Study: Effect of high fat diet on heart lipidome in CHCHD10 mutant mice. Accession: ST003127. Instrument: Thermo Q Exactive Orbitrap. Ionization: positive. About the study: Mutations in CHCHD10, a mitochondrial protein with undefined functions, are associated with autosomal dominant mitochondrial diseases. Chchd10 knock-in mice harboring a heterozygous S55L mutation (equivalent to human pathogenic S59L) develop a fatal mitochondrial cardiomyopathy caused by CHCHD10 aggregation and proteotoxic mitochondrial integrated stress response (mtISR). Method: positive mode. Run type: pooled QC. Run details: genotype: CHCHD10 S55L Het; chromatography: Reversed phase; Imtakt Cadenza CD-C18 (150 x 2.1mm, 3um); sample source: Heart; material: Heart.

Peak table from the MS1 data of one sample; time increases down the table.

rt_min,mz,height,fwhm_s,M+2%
18.94,782.5672,4.7e6,10,-
18.94,513.5361,1.8e6,11,-
18.98,768.6462,6.3e6,13,-
19.00,1048.8225,1.1e6,5,-
19.02,869.6700,6.3e6,11,-
19.02,841.6371,2.9e6,13,-
19.04,738.5423,6.3e6,14,-
19.04,855.6560,3.3e6,8,-
19.04,657.5786,2.6e6,5,-
19.04,817.6304,1.0e6,17,-
19.08,764.5580,3.0e6,21,-
19.10,773.5858,3.9e6,10,-
19.10,728.6012,2.3e6,7,-
19.12,791.6110,3.6e6,8,-
19.16,790.5596,2.5e6,17,-
19.18,772.5803,6.3e6,16,-
19.18,866.5863,1.9e6,10,-
19.20,780.5798,1.6e6,7,-
19.22,1178.7590,8.3e5,5,-
19.24,846.6765,3.0e6,12,-
19.24,745.6454,1.3e6,6,-
19.24,808.6176,1.2e6,10,-
19.26,829.6754,3.0e6,12,-
19.26,547.4713,1.9e6,9,-
19.28,831.6544,2.3e6,11,-
19.28,385.2728,2.0e6,8,-
19.28,782.5091,1.7e6,12,-
19.28,392.2909,7.9e5,9,-
19.30,845.6736,5.2e6,11,-
19.30,1004.7932,3.4e6,10,-
19.30,735.6583,3.2e6,16,-
19.30,877.6760,1.9e6,7,-
19.30,754.6154,1.4e6,7,-
19.30,532.4107,6.7e5,23,-
19.32,755.5660,5.0e6,11,-
19.32,842.5866,2.6e6,13,-
19.32,714.5423,2.3e6,7,-
19.32,611.5390,2.0e6,6,-
19.35,798.5376,6.7e6,11,-
19.35,635.5384,4.2e6,11,-
